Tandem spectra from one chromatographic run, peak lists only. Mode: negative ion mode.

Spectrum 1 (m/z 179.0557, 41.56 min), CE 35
70.982:5 87.015:9 88.964:45 101.102:7 113.077:13 117.063:4 119.013:17 131.115:6 141.133:3 143.033:34 148.973:4 158.941:7 161.082:100

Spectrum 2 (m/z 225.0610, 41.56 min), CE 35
178.972:100 207.062:6

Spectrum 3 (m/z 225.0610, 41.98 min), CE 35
179.038:100 207.162:4

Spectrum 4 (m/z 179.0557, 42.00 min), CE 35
70.915:4 87.079:7 89.049:34 101.100:14 113.115:13 119.002:24 125.120:3 131.147:5 141.057:3 143.049:46 149.053:7 158.972:11 160.996:100

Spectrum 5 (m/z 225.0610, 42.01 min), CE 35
179.040:100 207.167:4

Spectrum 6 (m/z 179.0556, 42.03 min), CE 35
59.087:4 87.105:8 89.040:38 101.056:11 113.072:11 117.033:8 119.012:27 125.138:6 131.056:10 141.079:8 143.146:39 149.074:6 159.096:6 161.082:100

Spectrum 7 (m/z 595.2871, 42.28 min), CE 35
223.056:35 241.081:62 259.096:5 279.188:43 315.037:100 333.049:13

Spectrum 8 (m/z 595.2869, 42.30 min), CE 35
222.969:28 240.986:61 279.222:30 315.034:100 333.119:12

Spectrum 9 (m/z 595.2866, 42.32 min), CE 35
223.026:33 241.096:56 279.325:34 315.017:100 333.151:10

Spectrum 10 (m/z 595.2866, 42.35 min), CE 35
223.108:31 240.999:64 279.301:36 315.072:100 333.028:11

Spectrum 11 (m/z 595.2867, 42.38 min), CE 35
223.011:34 241.059:60 279.273:34 315.032:100 333.096:10

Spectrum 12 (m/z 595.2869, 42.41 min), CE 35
223.055:29 241.073:61 279.234:35 315.125:100 333.171:12

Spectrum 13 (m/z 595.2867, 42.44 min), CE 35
223.005:33 241.022:62 279.266:39 315.018:100 333.050:11

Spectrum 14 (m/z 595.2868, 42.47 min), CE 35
222.977:34 241.050:63 279.271:36 315.123:100 333.178:12

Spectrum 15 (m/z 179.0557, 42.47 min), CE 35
71.069:5 87.050:10 88.993:46 101.131:5 113.009:12 117.128:8 118.972:35 125.055:5 130.916:10 143.130:45 149.019:10 158.977:6 160.993:100

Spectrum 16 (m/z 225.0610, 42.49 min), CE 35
179.034:100 207.160:5

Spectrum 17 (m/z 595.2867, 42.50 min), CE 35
223.016:33 241.035:62 259.121:4 279.328:33 315.128:100 333.109:13

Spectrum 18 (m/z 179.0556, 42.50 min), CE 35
86.989:9 88.870:44 107.053:5 113.084:9 117.092:8 118.991:26 130.989:9 143.109:41 149.006:10 158.982:9 160.979:100

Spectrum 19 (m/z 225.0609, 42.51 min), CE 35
179.056:100 207.084:4

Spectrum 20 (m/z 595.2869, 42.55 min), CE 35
223.047:33 241.016:69 259.162:3 279.239:40 315.041:100 333.184:12 415.197:4

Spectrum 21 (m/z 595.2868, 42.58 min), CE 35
223.063:30 241.028:56 279.347:37 315.033:100 333.130:12

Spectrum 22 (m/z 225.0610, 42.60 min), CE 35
178.975:100 207.132:6

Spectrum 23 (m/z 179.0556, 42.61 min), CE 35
87.022:13 89.006:35 101.123:9 113.046:11 116.946:8 119.056:20 130.942:7 140.902:4 143.095:28 148.921:7 159.056:13 161.151:100

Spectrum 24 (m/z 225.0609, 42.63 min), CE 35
179.064:100 207.176:4

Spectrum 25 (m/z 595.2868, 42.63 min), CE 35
222.979:35 241.121:65 279.219:32 315.128:100 333.133:8

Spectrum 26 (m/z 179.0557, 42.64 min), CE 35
88.992:35 101.119:7 113.118:7 118.998:19 125.081:5 131.036:9 141.018:4 143.158:40 149.031:7 158.992:6 161.056:100

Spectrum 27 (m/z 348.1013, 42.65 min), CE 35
207.050:100 304.041:85

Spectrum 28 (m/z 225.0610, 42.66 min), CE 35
178.986:100 207.170:4

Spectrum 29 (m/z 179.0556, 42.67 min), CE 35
71.034:4 87.080:15 88.953:39 101.119:9 106.969:4 117.032:5 119.041:23 125.004:4 131.064:6 135.001:5 143.132:32 149.050:10 159.115:9 161.020:100

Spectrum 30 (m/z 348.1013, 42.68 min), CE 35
207.065:100 304.045:87

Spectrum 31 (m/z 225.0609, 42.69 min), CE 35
179.021:100 207.141:7

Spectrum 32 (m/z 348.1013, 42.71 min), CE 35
207.043:100 304.146:83

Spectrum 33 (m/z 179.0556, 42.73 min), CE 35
87.087:11 88.978:36 101.101:8 113.113:5 116.993:8 118.946:23 125.018:3 131.015:5 143.108:42 148.934:6 158.914:6 161.032:100

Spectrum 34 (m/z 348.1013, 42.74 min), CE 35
207.105:100 304.011:87

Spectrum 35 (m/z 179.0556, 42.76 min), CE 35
71.076:6 87.106:7 88.967:31 101.018:6 113.121:9 117.125:7 119.056:20 130.980:8 141.107:4 143.030:35 149.138:3 159.032:11 161.073:100

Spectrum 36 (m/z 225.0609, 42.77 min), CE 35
179.052:100 207.115:5

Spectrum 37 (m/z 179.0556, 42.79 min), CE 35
86.948:7 89.032:37 113.079:10 117.065:6 118.941:23 124.902:4 130.956:11 141.085:4 143.085:35 149.087:4 159.117:6 161.068:100

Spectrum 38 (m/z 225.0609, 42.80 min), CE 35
178.973:100 207.197:6

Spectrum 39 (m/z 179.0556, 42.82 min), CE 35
87.065:10 89.062:32 100.957:4 106.928:4 113.008:11 117.094:3 119.036:22 125.159:4 130.975:9 140.886:4 143.033:33 148.977:8 159.042:6 161.026:100

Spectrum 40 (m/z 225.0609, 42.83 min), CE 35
179.042:100 207.080:8

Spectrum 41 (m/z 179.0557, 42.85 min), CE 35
71.082:3 87.024:12 89.029:36 101.129:6 113.022:4 117.034:11 119.101:22 131.052:8 141.106:5 143.114:42 148.937:10 159.016:9 161.043:100

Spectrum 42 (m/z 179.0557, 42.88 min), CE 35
87.092:5 89.085:40 113.010:10 119.025:22 125.052:5 131.127:11 143.054:33 148.923:4 159.069:8 161.066:100

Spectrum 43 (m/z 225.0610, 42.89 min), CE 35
179.058:100 207.036:5

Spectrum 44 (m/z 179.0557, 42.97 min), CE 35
87.082:7 89.033:32 101.042:7 117.033:5 118.975:20 131.118:9 140.904:3 143.012:38 159.048:4 161.083:100

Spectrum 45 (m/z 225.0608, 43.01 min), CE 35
178.992:100 207.138:6

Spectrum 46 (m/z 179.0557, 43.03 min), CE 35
71.005:3 87.003:8 89.038:30 101.080:5 113.066:4 116.989:4 119.011:23 125.122:3 130.984:9 143.027:28 149.065:10 158.885:5 160.961:100

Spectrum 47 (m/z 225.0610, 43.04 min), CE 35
178.955:100 207.089:5

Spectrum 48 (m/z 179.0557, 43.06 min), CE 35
71.075:4 87.092:10 89.045:46 101.072:11 113.066:13 117.115:10 119.027:32 125.112:4 129.018:3 131.093:9 143.136:32 149.014:8 159.036:7 161.098:100

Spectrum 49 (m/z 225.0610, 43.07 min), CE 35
179.027:100 207.043:6

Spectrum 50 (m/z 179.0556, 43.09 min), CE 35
86.950:6 88.997:32 100.986:10 112.966:7 117.106:8 118.953:22 131.053:9 141.080:6 143.087:31 159.029:5 160.972:100

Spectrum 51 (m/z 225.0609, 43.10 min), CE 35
179.077:100 207.110:6

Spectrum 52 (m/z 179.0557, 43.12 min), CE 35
86.921:11 89.012:34 101.005:5 113.021:9 117.053:4 118.988:23 131.037:6 140.988:4 143.055:47 149.092:5 159.060:9 160.954:100

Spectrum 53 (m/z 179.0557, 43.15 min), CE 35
87.059:8 89.062:29 101.140:8 113.067:13 117.104:7 118.965:21 125.022:5 131.068:7 141.014:3 143.123:35 148.984:4 158.961:5 161.069:100

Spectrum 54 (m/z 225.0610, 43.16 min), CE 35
178.983:100 207.091:4

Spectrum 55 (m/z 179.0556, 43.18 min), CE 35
59.052:4 87.044:9 89.041:52 101.138:5 113.105:11 117.025:5 119.080:30 125.121:4 130.945:11 141.002:3 143.057:47 148.947:3 159.163:8 161.107:100

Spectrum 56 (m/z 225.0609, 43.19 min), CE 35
179.050:100 207.027:7

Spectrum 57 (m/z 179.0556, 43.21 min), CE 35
86.967:11 88.948:38 101.097:7 113.109:5 117.023:5 119.004:26 131.049:10 142.987:46 159.057:6 161.039:100

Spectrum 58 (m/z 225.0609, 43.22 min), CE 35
179.054:100 207.110:7

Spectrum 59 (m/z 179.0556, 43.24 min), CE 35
87.028:5 88.982:41 100.931:7 113.121:9 117.036:7 119.084:15 130.959:8 141.060:4 142.966:28 149.014:6 159.085:10 161.087:100

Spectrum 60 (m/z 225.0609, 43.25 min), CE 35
179.051:100 207.140:6

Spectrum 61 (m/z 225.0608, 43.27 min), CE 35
179.074:100 207.033:6

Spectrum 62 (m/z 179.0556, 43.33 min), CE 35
71.034:4 87.082:10 89.031:32 101.032:8 113.050:7 117.072:9 119.027:24 125.138:4 130.981:8 143.116:35 159.079:8 161.125:100

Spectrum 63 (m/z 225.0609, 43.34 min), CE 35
179.110:100 207.026:7

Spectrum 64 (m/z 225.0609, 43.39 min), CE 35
179.028:100 207.089:6

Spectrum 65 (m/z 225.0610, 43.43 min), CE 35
178.958:100 207.030:5

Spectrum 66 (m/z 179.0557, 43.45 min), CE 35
87.114:11 89.049:29 101.117:8 113.002:8 117.048:6 119.101:20 124.981:3 131.024:11 135.026:6 143.006:43 151.091:3 158.921:11 161.078:100

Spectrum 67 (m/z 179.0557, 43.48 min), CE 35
87.053:7 88.986:24 101.130:4 113.094:10 119.098:11 131.003:10 141.047:5 143.156:21 148.868:5 158.971:8 161.009:100

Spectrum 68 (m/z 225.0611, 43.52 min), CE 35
179.040:100 207.128:7

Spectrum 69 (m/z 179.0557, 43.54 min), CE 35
87.025:6 89.018:30 101.097:3 113.038:11 117.099:7 119.045:26 124.922:4 131.119:9 141.018:5 143.101:35 158.962:3 161.032:100

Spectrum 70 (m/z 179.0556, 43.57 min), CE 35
86.918:6 89.058:31 101.137:6 113.000:7 117.123:7 119.041:19 130.939:13 141.147:4 143.019:28 148.967:5 158.986:9 161.100:100

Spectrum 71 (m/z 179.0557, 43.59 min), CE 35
86.991:7 89.084:38 101.075:5 113.063:7 117.061:7 119.050:24 124.993:4 130.933:9 141.124:3 142.979:28 159.115:6 161.074:100

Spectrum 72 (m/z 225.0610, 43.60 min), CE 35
179.005:100 207.150:8

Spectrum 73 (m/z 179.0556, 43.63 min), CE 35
86.943:4 89.042:29 101.075:4 106.919:5 113.074:9 116.945:8 118.909:20 124.960:5 130.924:11 143.063:34 148.881:9 158.966:7 161.099:100

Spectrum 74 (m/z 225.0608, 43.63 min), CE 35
179.073:100 207.088:7

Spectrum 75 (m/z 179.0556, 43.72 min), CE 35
71.025:4 87.041:8 89.042:43 100.913:8 116.931:6 119.017:28 125.088:6 130.973:7 134.923:4 141.056:5 143.056:37 159.092:8 160.968:100

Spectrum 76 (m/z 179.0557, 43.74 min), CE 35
89.052:30 106.867:3 113.058:10 116.970:5 118.937:27 130.920:5 143.065:28 149.086:6 158.901:6 161.087:100

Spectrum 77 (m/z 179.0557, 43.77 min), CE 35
71.044:5 87.070:10 89.046:29 117.147:7 118.956:20 125.011:4 131.105:7 143.050:31 149.067:4 159.178:4 161.024:100

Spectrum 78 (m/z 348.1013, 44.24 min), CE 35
207.003:100 304.069:88

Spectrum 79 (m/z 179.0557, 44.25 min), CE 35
87.040:7 89.030:27 101.059:5 113.089:18 117.140:7 119.102:25 125.136:4 131.121:17 141.060:4 143.074:26 158.999:6 161.102:100

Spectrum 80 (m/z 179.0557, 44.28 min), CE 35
86.920:5 88.963:30 101.006:6 117.115:3 118.987:20 125.040:4 131.015:15 142.937:22 148.902:4 159.114:4 160.971:100

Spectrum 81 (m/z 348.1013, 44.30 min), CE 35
207.014:100 304.033:93

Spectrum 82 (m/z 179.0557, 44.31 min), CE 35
87.046:19 89.019:29 101.062:9 106.927:5 112.941:6 117.087:16 119.069:21 131.140:6 142.984:32 159.030:10 161.139:100

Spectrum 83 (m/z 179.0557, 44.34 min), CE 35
71.024:5 87.013:5 89.030:33 101.063:4 113.058:6 116.976:8 119.107:16 131.083:7 135.152:4 140.912:7 143.098:27 159.067:8 161.100:100

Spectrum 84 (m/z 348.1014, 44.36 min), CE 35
207.041:100 304.115:92

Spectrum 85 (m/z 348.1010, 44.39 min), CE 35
207.121:100 304.115:87

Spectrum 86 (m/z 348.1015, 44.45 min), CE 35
207.079:100 304.028:83

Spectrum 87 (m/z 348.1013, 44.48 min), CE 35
207.086:100 304.021:89

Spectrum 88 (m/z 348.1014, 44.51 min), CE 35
207.077:100 304.054:85

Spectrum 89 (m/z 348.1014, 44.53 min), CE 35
207.149:100 304.091:84

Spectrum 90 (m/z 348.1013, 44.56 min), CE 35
207.067:100 304.107:83

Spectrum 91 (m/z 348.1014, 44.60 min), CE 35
207.051:100 304.057:82

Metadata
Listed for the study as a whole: Jatropha curcas, blank sample
Acquired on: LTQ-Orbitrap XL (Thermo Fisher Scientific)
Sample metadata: dev stage: stage 3; tissue: fruit; organism: Jatropha curcas; isolate: KDRI2022_SE15_JC0003
Project: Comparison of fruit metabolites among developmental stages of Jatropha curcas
